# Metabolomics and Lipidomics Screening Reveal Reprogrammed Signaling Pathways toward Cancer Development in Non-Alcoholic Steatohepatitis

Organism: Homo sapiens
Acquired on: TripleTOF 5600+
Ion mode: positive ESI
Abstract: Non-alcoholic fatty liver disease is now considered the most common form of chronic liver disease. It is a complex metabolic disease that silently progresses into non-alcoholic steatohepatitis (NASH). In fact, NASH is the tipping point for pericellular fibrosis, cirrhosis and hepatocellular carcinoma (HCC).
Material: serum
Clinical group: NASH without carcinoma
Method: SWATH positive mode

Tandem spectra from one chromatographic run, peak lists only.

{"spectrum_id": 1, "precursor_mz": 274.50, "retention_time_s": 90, "mz": [80.9476, 82.9449, 90.9773, 96.9221, 104.1074, 104.9926, 116.9927, 118.0866, 125.0005, 135.0030, 140.0687, 149.0243, 160.0358, 165.0131, 175.1201, 203.0520, 204.0554, 219.0844, 221.0201, 225.0342, 232.1053, 258.1111], "relInt": [627, 213, 111, 81, 299, 351, 91, 128, 119, 195, 522, 164, 90, 294, 85, 999, 250, 81, 536, 307, 90, 207]}

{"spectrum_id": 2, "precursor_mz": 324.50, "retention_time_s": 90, "mz": [80.9477, 82.9451, 104.9927, 118.0869, 134.0188, 136.0487, 138.9063, 140.0686, 140.9033, 150.0137, 158.9644, 160.0358, 164.0300, 172.9803, 188.1409, 191.0417, 203.0526, 204.0576, 219.0826, 220.0668, 221.0193, 280.0931], "relInt": [241, 74, 70, 187, 74, 105, 88, 440, 71, 82, 79, 123, 116, 102, 113, 131, 999, 173, 100, 72, 134, 232]}

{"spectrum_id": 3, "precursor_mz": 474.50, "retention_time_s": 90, "mz": [80.9468, 160.0338, 164.0291, 191.0405, 196.8652, 198.8624, 203.0520, 216.9229, 218.9198, 219.0817, 220.0681, 221.0184, 225.0347, 226.9507, 232.1035, 256.8203, 280.0925, 312.7809, 314.7791, 316.7748, 318.9701, 320.9659], "relInt": [206, 140, 183, 329, 156, 158, 999, 421, 140, 246, 256, 175, 187, 176, 200, 181, 650, 134, 197, 163, 220, 129]}

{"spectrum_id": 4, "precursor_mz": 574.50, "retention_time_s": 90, "mz": [150.0135, 160.0347, 164.0298, 191.0419, 196.8655, 198.8628, 203.0532, 206.8946, 216.9240, 219.0831, 220.0688, 221.0195, 232.1048, 254.8246, 256.8208, 258.8192, 271.9652, 280.0929, 372.7395, 376.9288, 378.9247, 568.1862], "relInt": [143, 152, 204, 377, 345, 331, 239, 179, 291, 352, 324, 216, 276, 204, 321, 184, 190, 999, 159, 235, 216, 379]}

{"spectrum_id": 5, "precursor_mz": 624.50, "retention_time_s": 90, "mz": [164.0297, 191.0402, 196.8644, 198.8623, 203.0522, 206.8941, 216.9223, 219.0812, 220.0672, 221.0191, 226.9491, 232.1030, 254.8228, 256.8203, 258.8171, 280.0918, 296.0670, 383.1140, 430.6930, 432.6944, 434.6917, 610.1808], "relInt": [116, 340, 155, 167, 729, 122, 250, 295, 279, 130, 112, 210, 329, 463, 241, 999, 119, 182, 120, 145, 103, 118]}

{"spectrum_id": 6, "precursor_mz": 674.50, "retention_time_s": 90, "mz": [164.0284, 191.0400, 203.0522, 216.9218, 219.0264, 219.0814, 220.0677, 221.0174, 226.9505, 232.1031, 254.8223, 256.8205, 280.0920, 296.0644, 312.7820, 314.7784, 338.0480, 383.1176, 488.6565, 490.6541, 494.8405, 496.8379], "relInt": [98, 242, 971, 247, 113, 220, 249, 123, 133, 152, 141, 226, 999, 119, 109, 186, 152, 300, 159, 171, 130, 160]}

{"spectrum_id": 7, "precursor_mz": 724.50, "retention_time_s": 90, "mz": [191.0404, 203.0527, 204.0563, 216.9233, 219.0287, 219.0822, 220.0688, 221.0218, 226.9513, 232.1021, 254.8221, 256.8196, 280.0928, 281.0943, 296.0668, 372.7365, 374.7340, 383.1168, 548.6111, 550.6044, 552.8000, 689.2065], "relInt": [159, 999, 114, 120, 166, 170, 136, 72, 87, 76, 89, 112, 604, 82, 90, 131, 92, 424, 81, 74, 86, 102]}

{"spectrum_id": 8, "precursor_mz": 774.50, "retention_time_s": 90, "mz": [191.0401, 203.0538, 204.0569, 216.9239, 219.0280, 219.0798, 220.0679, 221.0200, 254.8252, 256.8242, 280.0938, 296.0676, 383.1186, 384.1215, 430.6991, 432.6910, 598.7582, 604.5754, 606.5717, 608.5686, 610.7552, 764.8126], "relInt": [91, 999, 92, 87, 134, 105, 80, 64, 75, 64, 419, 76, 463, 95, 114, 103, 56, 59, 75, 63, 70, 64]}

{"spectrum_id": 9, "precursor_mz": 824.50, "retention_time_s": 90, "mz": [191.0413, 203.0541, 204.0579, 219.0281, 219.0802, 220.0683, 221.0211, 280.0943, 296.0705, 383.1174, 384.1238, 664.5303, 666.5306, 668.5242, 689.2152, 780.4523, 782.4427, 784.4460, 802.4137, 802.6964, 803.7218, 805.7266], "relInt": [86, 999, 101, 157, 75, 91, 60, 344, 52, 570, 92, 92, 82, 60, 72, 68, 57, 73, 59, 62, 50, 79]}

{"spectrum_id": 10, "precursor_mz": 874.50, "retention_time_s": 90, "mz": [104.1063, 191.0408, 203.0521, 204.0577, 219.0264, 219.0807, 220.0662, 280.0927, 296.0681, 383.1170, 384.1193, 689.2118, 780.4563, 782.4471, 784.4312, 850.6049, 850.7763, 857.5326, 857.7135, 859.5564, 867.5418, 868.7045], "relInt": [71, 97, 999, 90, 164, 108, 106, 414, 68, 797, 155, 97, 78, 84, 95, 68, 77, 91, 78, 77, 78, 69]}

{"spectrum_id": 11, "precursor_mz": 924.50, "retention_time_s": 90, "mz": [191.0406, 203.0531, 204.0550, 219.0273, 219.0810, 220.0677, 280.0938, 383.1178, 384.1213, 548.6082, 550.6086, 722.4882, 724.4799, 726.4829, 740.4542, 782.4256, 784.4542, 798.4168, 904.5536, 906.5605, 908.5384, 921.6714], "relInt": [81, 999, 87, 159, 87, 85, 397, 896, 172, 78, 81, 99, 107, 97, 100, 109, 97, 88, 90, 104, 78, 84]}

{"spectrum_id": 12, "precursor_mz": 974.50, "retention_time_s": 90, "mz": [203.0515, 219.0260, 220.0667, 280.0913, 296.0645, 383.1160, 384.1199, 689.2112, 780.4449, 782.4464, 784.4368, 786.4464, 796.4462, 798.4156, 802.4249, 849.5283, 956.5861, 960.3063, 962.6701, 967.6326, 971.6488, 972.5838], "relInt": [999, 288, 125, 634, 112, 958, 146, 121, 156, 254, 138, 122, 154, 198, 148, 116, 141, 135, 130, 126, 119, 125]}

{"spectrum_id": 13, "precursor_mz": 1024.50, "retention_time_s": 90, "mz": [104.1053, 203.0519, 219.0252, 219.0818, 220.0683, 280.0912, 383.1154, 384.1201, 778.4398, 780.4327, 782.4394, 784.4416, 786.4382, 796.4235, 798.4154, 800.4129, 1004.6453, 1006.5013, 1007.5935, 1010.6802, 1011.6103, 1012.6896], "relInt": [143, 904, 210, 152, 118, 655, 999, 124, 115, 215, 374, 319, 148, 113, 275, 117, 117, 145, 109, 128, 137, 105]}

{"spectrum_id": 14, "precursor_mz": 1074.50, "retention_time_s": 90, "mz": [104.1060, 203.0546, 219.0278, 280.0954, 383.1181, 384.1164, 778.4529, 780.4610, 782.4502, 796.4266, 888.5474, 951.0272, 1052.6700, 1054.3931, 1054.6188, 1059.6138, 1063.6689, 1066.6318, 1067.5814, 1068.4674, 1072.5223, 1074.5016], "relInt": [100, 881, 227, 399, 999, 187, 90, 96, 147, 91, 101, 101, 93, 89, 112, 99, 90, 88, 97, 129, 92, 96]}

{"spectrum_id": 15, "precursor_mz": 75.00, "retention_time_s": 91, "mz": [58.0645, 59.0592, 60.0439, 61.0391, 70.0646], "relInt": [534, 999, 687, 534, 215]}

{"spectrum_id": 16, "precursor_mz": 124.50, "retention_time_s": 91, "mz": [56.0489, 58.0642, 59.0713, 60.0796, 61.0388, 68.0486, 70.0643, 71.0650, 81.0325, 84.0432, 84.0799, 90.0539, 96.0772, 97.0760, 102.0536, 104.1053, 105.1080, 114.0645, 116.0692, 117.0650, 118.0848, 119.0882], "relInt": [138, 999, 589, 271, 95, 66, 866, 100, 42, 189, 97, 176, 96, 47, 42, 320, 45, 81, 169, 75, 959, 190]}

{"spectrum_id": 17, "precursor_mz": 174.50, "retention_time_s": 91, "mz": [58.0644, 59.0649, 60.0797, 69.0329, 70.0643, 84.0795, 85.0274, 97.0275, 102.0905, 103.0378, 110.0702, 116.0692, 118.0851, 119.0880, 127.0378, 130.0855, 143.1170, 145.0484, 158.0909, 159.0741, 162.1112, 163.0592], "relInt": [99, 173, 109, 101, 544, 630, 388, 76, 79, 140, 97, 151, 999, 91, 151, 434, 513, 188, 70, 84, 486, 149]}

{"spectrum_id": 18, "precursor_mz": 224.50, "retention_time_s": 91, "mz": [61.0399, 70.0649, 80.9488, 86.0967, 90.9774, 104.9933, 113.1084, 118.0881, 127.1248, 144.1038, 159.0559, 191.0436, 200.1052, 203.0539, 204.0592, 205.0634, 210.1258, 211.1543, 212.1413, 219.0303, 219.0780, 220.0696], "relInt": [142, 51, 100, 40, 69, 213, 41, 74, 160, 92, 42, 47, 41, 999, 419, 176, 72, 70, 42, 46, 57, 48]}

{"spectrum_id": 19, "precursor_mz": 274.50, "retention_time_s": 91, "mz": [80.9480, 82.9455, 90.9777, 104.1086, 104.9929, 116.9931, 118.0868, 125.0000, 135.0031, 140.0679, 149.0241, 160.0350, 165.0136, 175.1189, 184.0736, 203.0522, 204.0559, 219.0813, 221.0189, 225.0352, 232.1036, 258.1104], "relInt": [561, 159, 95, 205, 655, 80, 234, 133, 166, 478, 176, 94, 255, 166, 66, 999, 188, 75, 529, 259, 82, 197]}

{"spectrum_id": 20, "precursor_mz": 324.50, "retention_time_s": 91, "mz": [80.9466, 90.9757, 118.0849, 134.0185, 136.0465, 138.0523, 138.9055, 140.0674, 140.9020, 150.0130, 158.9626, 160.0340, 164.0284, 172.9792, 188.1386, 191.0396, 203.0512, 204.0552, 219.0815, 220.0658, 221.0184, 280.0915], "relInt": [223, 78, 470, 79, 97, 81, 87, 358, 78, 88, 88, 149, 127, 114, 237, 147, 999, 184, 99, 82, 150, 236]}

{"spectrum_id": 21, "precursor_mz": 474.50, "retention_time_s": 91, "mz": [80.9483, 160.0359, 164.0307, 191.0429, 196.8660, 198.8634, 203.0532, 216.9237, 218.9214, 219.0830, 220.0690, 221.0206, 225.0346, 226.9519, 232.1038, 254.8252, 256.8217, 280.0933, 314.7775, 316.7740, 318.9693, 320.9655], "relInt": [125, 103, 116, 206, 108, 103, 999, 217, 80, 150, 134, 107, 148, 85, 103, 74, 84, 327, 102, 77, 173, 114]}

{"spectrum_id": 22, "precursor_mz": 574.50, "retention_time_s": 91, "mz": [80.9474, 164.0289, 191.0404, 196.8654, 198.8632, 200.8596, 203.0524, 206.8953, 216.9230, 219.0805, 220.0685, 221.0191, 232.1043, 254.8243, 256.8225, 258.8182, 271.9668, 280.0937, 376.9343, 378.9284, 380.9187, 568.1856], "relInt": [164, 212, 285, 584, 542, 201, 333, 198, 250, 203, 290, 159, 195, 245, 362, 178, 213, 999, 354, 317, 171, 200]}

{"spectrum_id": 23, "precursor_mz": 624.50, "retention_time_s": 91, "mz": [164.0275, 191.0402, 196.8627, 198.8615, 203.0516, 206.8917, 216.9224, 219.0801, 220.0671, 221.0175, 232.1038, 254.8230, 256.8191, 258.8175, 280.0912, 281.0954, 383.1181, 430.6894, 432.6932, 434.8881, 436.8848, 610.1835], "relInt": [136, 389, 182, 170, 999, 152, 309, 234, 372, 177, 188, 460, 601, 315, 974, 135, 305, 157, 136, 155, 159, 136]}

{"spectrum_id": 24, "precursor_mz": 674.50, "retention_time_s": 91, "mz": [191.0401, 203.0530, 204.0547, 216.9240, 219.0245, 219.0811, 220.0680, 221.0225, 232.1026, 254.8242, 256.8228, 280.0924, 296.0651, 314.7774, 316.7767, 318.9710, 320.9661, 338.0496, 383.1176, 488.6540, 492.8502, 494.8423], "relInt": [176, 999, 104, 153, 105, 160, 161, 81, 101, 101, 149, 621, 95, 142, 82, 153, 86, 99, 242, 82, 92, 97]}

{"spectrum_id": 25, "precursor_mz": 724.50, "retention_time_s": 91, "mz": [191.0420, 203.0531, 204.0563, 216.9234, 219.0285, 219.0824, 220.0683, 221.0207, 232.1083, 254.8240, 256.8230, 258.8201, 280.0939, 370.7426, 372.7368, 374.7381, 383.1171, 384.1211, 548.6054, 552.8011, 554.7953, 689.2106], "relInt": [126, 999, 127, 77, 69, 109, 99, 73, 57, 92, 102, 58, 418, 69, 94, 84, 345, 48, 89, 59, 55, 50]}

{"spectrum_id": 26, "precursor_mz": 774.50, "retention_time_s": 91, "mz": [191.0424, 203.0536, 204.0585, 216.9230, 219.0275, 219.0815, 220.0675, 221.0213, 256.8220, 280.0934, 296.0687, 383.1194, 384.1217, 428.6994, 430.6988, 432.6927, 434.6971, 490.6561, 596.7717, 606.5755, 612.7682, 763.7617], "relInt": [67, 999, 102, 60, 106, 69, 65, 62, 85, 349, 56, 539, 91, 54, 120, 93, 46, 44, 47, 81, 44, 43]}

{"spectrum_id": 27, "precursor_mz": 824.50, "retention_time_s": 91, "mz": [191.0409, 203.0524, 204.0565, 219.0278, 219.0816, 220.0664, 280.0924, 296.0662, 383.1176, 384.1210, 488.6555, 548.6096, 658.7179, 664.5297, 666.5218, 668.7290, 686.8032, 689.2131, 757.7169, 778.4487, 780.4471, 802.4020], "relInt": [48, 999, 165, 186, 58, 68, 308, 49, 583, 109, 45, 46, 50, 99, 83, 51, 51, 53, 43, 43, 53, 45]}

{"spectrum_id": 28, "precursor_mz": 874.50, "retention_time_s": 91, "mz": [191.0414, 203.0544, 204.0566, 219.0276, 219.0823, 220.0685, 280.0935, 296.0665, 383.1184, 384.1203, 494.8468, 670.7168, 672.6969, 682.5037, 689.2099, 716.6528, 780.4352, 782.4427, 798.4299, 854.6416, 861.5477, 862.5866], "relInt": [80, 999, 106, 152, 92, 60, 377, 69, 768, 142, 62, 79, 63, 58, 60, 58, 82, 91, 60, 65, 65, 73]}

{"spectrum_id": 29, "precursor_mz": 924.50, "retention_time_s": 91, "mz": [191.0404, 203.0521, 204.0568, 219.0258, 220.0689, 280.0927, 383.1151, 384.1175, 546.6170, 548.6135, 689.2065, 722.4917, 724.4802, 753.8179, 782.4456, 902.5553, 904.5487, 908.7336, 915.6891, 917.5981, 920.5508, 921.6794], "relInt": [78, 898, 70, 165, 76, 327, 999, 257, 73, 82, 87, 76, 78, 72, 71, 71, 79, 83, 76, 77, 70, 67]}

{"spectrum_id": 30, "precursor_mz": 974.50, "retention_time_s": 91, "mz": [203.0522, 204.0545, 219.0266, 219.0804, 280.0922, 383.1160, 384.1222, 780.4436, 782.4382, 784.4464, 792.4410, 796.4271, 796.6688, 798.4150, 848.5792, 855.5248, 951.7193, 952.6075, 954.6848, 956.5660, 957.6307, 958.7191], "relInt": [838, 85, 185, 101, 469, 999, 164, 171, 180, 142, 82, 96, 100, 183, 86, 88, 93, 87, 84, 99, 132, 85]}

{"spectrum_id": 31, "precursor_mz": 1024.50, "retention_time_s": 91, "mz": [203.0546, 204.0583, 219.0281, 220.0730, 280.0959, 383.1194, 384.1205, 778.4418, 780.4537, 782.4487, 784.4559, 786.4429, 796.4128, 798.4255, 842.7602, 846.7828, 862.5142, 906.5295, 976.6636, 1004.6530, 1009.6466, 1015.6729], "relInt": [844, 72, 186, 68, 305, 999, 184, 79, 156, 170, 72, 78, 108, 90, 63, 64, 64, 67, 81, 72, 66, 68]}

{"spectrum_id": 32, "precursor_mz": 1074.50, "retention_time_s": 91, "mz": [203.0536, 219.0266, 280.0925, 296.0674, 383.1169, 384.1207, 780.4570, 782.4399, 784.4443, 796.4215, 798.4322, 800.4281, 892.5361, 957.6021, 1051.4840, 1051.6349, 1052.3558, 1053.6863, 1055.6494, 1059.5261, 1062.4546, 1063.5759], "relInt": [825, 224, 664, 185, 999, 152, 163, 140, 337, 143, 176, 112, 149, 115, 111, 129, 124, 116, 157, 125, 172, 165]}

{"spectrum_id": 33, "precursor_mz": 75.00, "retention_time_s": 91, "mz": [56.0494, 58.0643, 59.0594, 60.0438, 61.0391, 69.0366, 70.0642], "relInt": [41, 573, 999, 853, 469, 60, 220]}

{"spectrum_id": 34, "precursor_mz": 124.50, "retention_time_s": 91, "mz": [56.0496, 58.0646, 59.0716, 60.0800, 61.0396, 68.0494, 70.0648, 71.0664, 83.0601, 84.0435, 84.0797, 85.0271, 90.0537, 96.0769, 97.0745, 104.1057, 105.1098, 114.0638, 116.0697, 117.0655, 118.0847, 119.0875], "relInt": [134, 920, 575, 316, 93, 60, 999, 114, 101, 269, 92, 52, 215, 105, 52, 365, 54, 95, 159, 61, 943, 191]}

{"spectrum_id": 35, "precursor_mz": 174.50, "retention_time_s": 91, "mz": [56.0487, 58.0642, 59.0636, 60.0796, 67.0538, 69.0327, 70.0641, 84.0795, 85.0273, 97.0273, 103.0380, 110.0707, 116.0689, 118.0850, 127.0379, 130.0853, 143.1168, 145.0486, 157.0963, 159.0755, 162.1112, 163.0591], "relInt": [88, 120, 180, 107, 79, 108, 549, 694, 442, 81, 209, 83, 155, 999, 127, 452, 588, 169, 94, 78, 517, 135]}

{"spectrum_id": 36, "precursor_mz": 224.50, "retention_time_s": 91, "mz": [61.0387, 70.0642, 80.9467, 90.9765, 104.9911, 113.1073, 118.0852, 127.1230, 144.1006, 177.0585, 203.0515, 204.0559, 205.0598, 210.1205, 211.1538, 212.1380, 219.0795], "relInt": [124, 46, 97, 68, 150, 43, 80, 124, 92, 49, 999, 410, 170, 64, 45, 55, 52]}

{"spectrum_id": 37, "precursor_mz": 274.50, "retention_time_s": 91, "mz": [80.9470, 82.9440, 90.9764, 96.9211, 104.1061, 104.9914, 116.9910, 118.0852, 124.9990, 135.0020, 140.0669, 149.0220, 160.0336, 162.1112, 165.0128, 175.1185, 203.0516, 204.0561, 221.0185, 225.0350, 232.1026, 258.1103], "relInt": [573, 175, 94, 74, 274, 353, 75, 190, 111, 178, 219, 165, 89, 77, 243, 138, 999, 235, 444, 271, 92, 215]}

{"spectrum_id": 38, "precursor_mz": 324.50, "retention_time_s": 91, "mz": [80.9467, 82.9437, 118.0849, 134.0170, 136.0473, 138.0517, 138.9048, 140.0671, 154.0573, 158.9634, 160.0335, 164.0291, 169.9850, 172.9792, 188.1389, 191.0393, 203.0512, 204.0555, 219.0273, 219.0794, 221.0185, 280.0902], "relInt": [199, 70, 286, 59, 93, 105, 79, 168, 60, 76, 123, 108, 64, 99, 138, 118, 999, 131, 64, 74, 113, 224]}

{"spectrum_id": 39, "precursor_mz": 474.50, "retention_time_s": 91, "mz": [80.9482, 138.9073, 160.0344, 164.0295, 191.0421, 196.8653, 198.8631, 203.0522, 216.9239, 219.0827, 220.0676, 221.0197, 225.0335, 226.9513, 232.1053, 254.8231, 256.8206, 280.0922, 312.7803, 314.7787, 318.9700, 320.9678], "relInt": [155, 91, 123, 137, 251, 151, 134, 999, 234, 201, 223, 158, 134, 117, 145, 114, 155, 463, 99, 129, 195, 106]}

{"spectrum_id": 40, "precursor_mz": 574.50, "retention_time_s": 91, "mz": [164.0298, 191.0393, 196.8646, 198.8626, 200.8588, 203.0537, 206.8941, 216.9234, 219.0811, 220.0665, 221.0189, 232.1028, 254.8233, 256.8229, 258.8191, 271.9648, 280.0926, 372.7377, 374.7365, 376.9286, 378.9266, 568.1809], "relInt": [173, 266, 418, 461, 158, 271, 170, 179, 238, 280, 206, 163, 246, 363, 208, 230, 999, 160, 201, 277, 269, 287]}

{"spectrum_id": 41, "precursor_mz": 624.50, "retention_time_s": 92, "mz": [191.0399, 196.8646, 198.8615, 203.0520, 206.8945, 216.9221, 219.0817, 220.0673, 221.0188, 232.1029, 254.8241, 256.8213, 258.8174, 264.8539, 272.7950, 280.0925, 296.0680, 383.1148, 430.6943, 432.6941, 434.8850, 436.8838], "relInt": [340, 214, 231, 882, 138, 270, 245, 339, 211, 197, 513, 699, 300, 134, 130, 999, 163, 333, 234, 188, 177, 193]}

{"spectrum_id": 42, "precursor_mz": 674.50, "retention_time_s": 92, "mz": [191.0397, 196.8663, 203.0521, 216.9223, 219.0805, 220.0646, 221.0177, 226.9504, 232.1020, 254.8244, 256.8200, 258.8196, 280.0917, 281.0959, 296.0631, 312.7816, 314.7787, 318.9696, 338.0492, 372.7401, 383.1154, 494.8391], "relInt": [288, 109, 930, 185, 206, 243, 159, 104, 180, 183, 286, 115, 999, 113, 149, 110, 182, 198, 150, 103, 273, 140]}

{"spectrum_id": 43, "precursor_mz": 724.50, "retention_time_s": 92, "mz": [191.0411, 203.0532, 216.9235, 219.0259, 219.0830, 220.0679, 221.0193, 232.1018, 254.8254, 256.8225, 258.8173, 280.0935, 296.0661, 370.7415, 372.7382, 374.7354, 383.1163, 384.1233, 432.6965, 546.6175, 548.6107, 550.6111], "relInt": [145, 999, 84, 120, 122, 80, 112, 72, 87, 174, 91, 520, 84, 91, 158, 147, 357, 71, 107, 70, 95, 73]}

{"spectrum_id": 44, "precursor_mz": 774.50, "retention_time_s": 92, "mz": [191.0404, 203.0529, 219.0270, 219.0812, 220.0665, 254.8231, 256.8209, 280.0928, 296.0687, 383.1192, 428.7036, 430.7003, 432.6954, 434.6903, 488.6580, 490.6517, 604.5693, 606.5695, 608.5656, 620.5468, 664.5279, 666.5318], "relInt": [125, 999, 186, 104, 141, 102, 114, 589, 88, 433, 72, 149, 189, 87, 92, 74, 82, 152, 104, 73, 103, 83]}

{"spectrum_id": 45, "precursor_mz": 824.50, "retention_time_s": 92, "mz": [191.0394, 203.0521, 204.0544, 219.0263, 219.0820, 220.0669, 280.0919, 296.0668, 383.1170, 384.1213, 662.5274, 664.5233, 666.5217, 668.5209, 689.2113, 780.4488, 782.4473, 784.4427, 786.4544, 802.4105, 803.7216, 805.6988], "relInt": [123, 999, 83, 136, 109, 118, 521, 98, 510, 101, 84, 169, 153, 116, 119, 101, 139, 115, 77, 80, 109, 85]}

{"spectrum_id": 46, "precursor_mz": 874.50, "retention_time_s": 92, "mz": [191.0378, 203.0515, 204.0555, 219.0259, 219.0802, 220.0675, 221.0172, 280.0900, 338.0416, 383.1159, 384.1185, 680.4921, 682.4996, 689.2150, 780.4394, 782.4388, 784.4409, 851.7273, 855.5285, 861.6609, 863.5680, 871.5041], "relInt": [79, 999, 113, 173, 72, 72, 61, 432, 59, 863, 139, 91, 105, 86, 98, 105, 76, 62, 74, 75, 121, 59]}

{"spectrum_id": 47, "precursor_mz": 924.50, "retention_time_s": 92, "mz": [203.0527, 219.0263, 220.0665, 280.0924, 296.0657, 383.1151, 384.1150, 548.6057, 606.5704, 722.4784, 724.4800, 726.4791, 740.4531, 784.4416, 786.4445, 796.4193, 798.4186, 800.4208, 890.5557, 902.5803, 904.5609, 906.5244], "relInt": [965, 217, 104, 523, 103, 999, 191, 126, 132, 164, 257, 140, 101, 109, 101, 154, 108, 129, 108, 171, 163, 196]}

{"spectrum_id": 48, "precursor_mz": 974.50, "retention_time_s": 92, "mz": [191.0408, 203.0540, 219.0278, 280.0951, 296.0693, 383.1196, 384.1248, 780.4507, 782.4498, 784.4448, 786.4433, 790.6522, 794.6053, 796.4195, 798.4131, 800.4037, 802.4294, 892.5331, 955.8058, 959.6656, 961.6094, 970.6955], "relInt": [83, 795, 186, 416, 89, 999, 165, 150, 180, 86, 77, 76, 76, 123, 118, 102, 76, 94, 96, 77, 77, 80]}

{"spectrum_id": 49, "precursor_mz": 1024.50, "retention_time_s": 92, "mz": [203.0518, 219.0266, 280.0912, 296.0662, 383.1151, 384.1201, 778.4505, 780.4381, 782.4342, 784.4316, 786.4395, 796.4183, 798.4272, 800.4111, 908.5320, 910.6443, 1002.6179, 1004.6458, 1006.4637, 1009.6719, 1011.6465, 1016.2573], "relInt": [761, 231, 445, 95, 999, 174, 101, 233, 304, 239, 139, 150, 113, 232, 91, 83, 87, 115, 81, 104, 83, 83]}

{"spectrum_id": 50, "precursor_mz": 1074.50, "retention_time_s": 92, "mz": [203.0544, 204.0561, 219.0288, 219.0832, 280.0944, 296.0667, 383.1173, 384.1211, 780.4519, 782.4489, 784.4426, 786.4295, 796.4278, 798.4167, 881.4919, 894.5411, 1053.4958, 1054.5952, 1056.6915, 1065.5811, 1067.6606, 1072.6736], "relInt": [618, 60, 151, 59, 302, 65, 999, 157, 115, 85, 86, 65, 73, 59, 59, 63, 60, 61, 76, 60, 85, 63]}

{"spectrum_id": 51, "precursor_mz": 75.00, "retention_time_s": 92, "mz": [53.0028, 55.0557, 56.0500, 58.0659, 58.8800, 59.0603, 60.0445, 61.0397, 70.0656], "relInt": [59, 53, 61, 665, 57, 999, 881, 454, 258]}

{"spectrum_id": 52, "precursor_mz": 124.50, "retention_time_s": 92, "mz": [56.0489, 58.0640, 59.0710, 60.0437, 60.0796, 61.0391, 68.0494, 70.0643, 71.0652, 83.0592, 84.0435, 84.0810, 90.0539, 96.0774, 97.0751, 104.1057, 114.0652, 116.0701, 117.0656, 118.0856, 119.0884], "relInt": [137, 750, 486, 87, 203, 81, 54, 999, 89, 79, 241, 78, 170, 52, 46, 258, 69, 171, 61, 878, 182]}

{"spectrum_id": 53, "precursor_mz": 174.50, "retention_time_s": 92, "mz": [58.0646, 59.0647, 60.0804, 69.0334, 70.0649, 84.0807, 85.0290, 85.0765, 97.0291, 103.0399, 116.0709, 118.0862, 119.0897, 127.0390, 130.0869, 143.1176, 144.1203, 145.0495, 157.0984, 159.0768, 162.1124, 163.0606], "relInt": [96, 82, 101, 62, 457, 580, 295, 76, 63, 136, 120, 999, 98, 103, 375, 454, 67, 168, 101, 68, 468, 114]}

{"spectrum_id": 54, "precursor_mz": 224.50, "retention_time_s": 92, "mz": [61.0391, 70.0645, 80.9470, 90.9751, 104.9912, 113.1053, 118.0852, 127.1214, 144.1010, 191.0380, 200.1019, 203.0511, 204.0556, 205.0593, 210.1196, 219.0281, 219.0742, 220.0666], "relInt": [152, 51, 84, 65, 135, 46, 97, 119, 130, 60, 44, 999, 448, 173, 80, 67, 41, 55]}

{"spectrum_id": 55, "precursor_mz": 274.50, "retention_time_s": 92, "mz": [80.9470, 82.9439, 90.9759, 96.9208, 104.1063, 104.9907, 116.9913, 118.0849, 124.9986, 135.0020, 140.0671, 149.0221, 160.0334, 165.0128, 203.0511, 204.0556, 214.0033, 219.0789, 221.0174, 225.0335, 232.1021, 258.1095], "relInt": [562, 182, 85, 75, 233, 664, 88, 111, 144, 188, 82, 235, 88, 267, 999, 207, 72, 74, 398, 285, 89, 229]}

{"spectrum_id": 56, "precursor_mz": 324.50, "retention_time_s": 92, "mz": [80.9468, 82.9436, 90.9753, 118.0857, 136.0473, 138.0527, 138.9060, 140.0676, 158.9630, 160.0340, 164.0291, 169.9850, 172.9799, 188.1391, 191.0397, 203.0518, 204.0555, 219.0264, 219.0821, 220.0674, 221.0199, 280.0934], "relInt": [218, 75, 65, 173, 73, 95, 78, 103, 79, 140, 103, 70, 88, 103, 105, 999, 111, 67, 70, 69, 127, 209]}

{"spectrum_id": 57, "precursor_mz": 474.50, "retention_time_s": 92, "mz": [80.9485, 138.9065, 160.0351, 164.0289, 165.0135, 191.0406, 196.8649, 198.8626, 203.0522, 216.9235, 219.0809, 220.0666, 221.0204, 225.0350, 232.1030, 256.8206, 271.0397, 280.0916, 312.7833, 314.7791, 318.9687, 320.9661], "relInt": [96, 66, 76, 76, 68, 169, 73, 88, 999, 141, 82, 150, 105, 175, 79, 64, 60, 306, 61, 72, 270, 135]}

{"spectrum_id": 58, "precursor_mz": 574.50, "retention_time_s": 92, "mz": [160.0325, 164.0279, 191.0397, 196.8641, 198.8618, 203.0517, 216.9212, 219.0803, 220.0668, 221.0179, 232.1022, 254.8224, 256.8200, 258.8162, 271.9646, 280.0909, 338.9180, 372.7370, 374.7318, 376.9285, 378.9261, 568.1823], "relInt": [146, 177, 295, 426, 449, 280, 212, 242, 280, 244, 187, 248, 311, 174, 194, 999, 157, 167, 163, 255, 252, 289]}

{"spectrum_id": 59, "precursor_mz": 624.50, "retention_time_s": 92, "mz": [191.0407, 196.8652, 198.8624, 203.0528, 216.9224, 219.0798, 220.0677, 221.0209, 232.1022, 254.8245, 256.8221, 258.8186, 280.0927, 281.0942, 296.0679, 338.0524, 338.9186, 372.7343, 383.1163, 430.6967, 432.6936, 434.6901], "relInt": [401, 182, 199, 675, 146, 199, 298, 201, 211, 420, 515, 268, 999, 120, 131, 111, 121, 122, 219, 182, 176, 110]}

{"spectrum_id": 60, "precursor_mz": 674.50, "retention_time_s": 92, "mz": [191.0402, 203.0526, 204.0578, 219.0262, 219.0793, 220.0667, 254.8238, 256.8207, 280.0937, 312.7821, 314.7807, 316.7767, 318.9693, 320.9659, 338.0475, 383.1164, 488.6524, 492.8471, 494.8406, 496.8389, 499.0311, 501.0277], "relInt": [77, 999, 87, 79, 75, 81, 74, 117, 410, 100, 154, 113, 196, 138, 73, 295, 94, 78, 157, 89, 115, 70]}
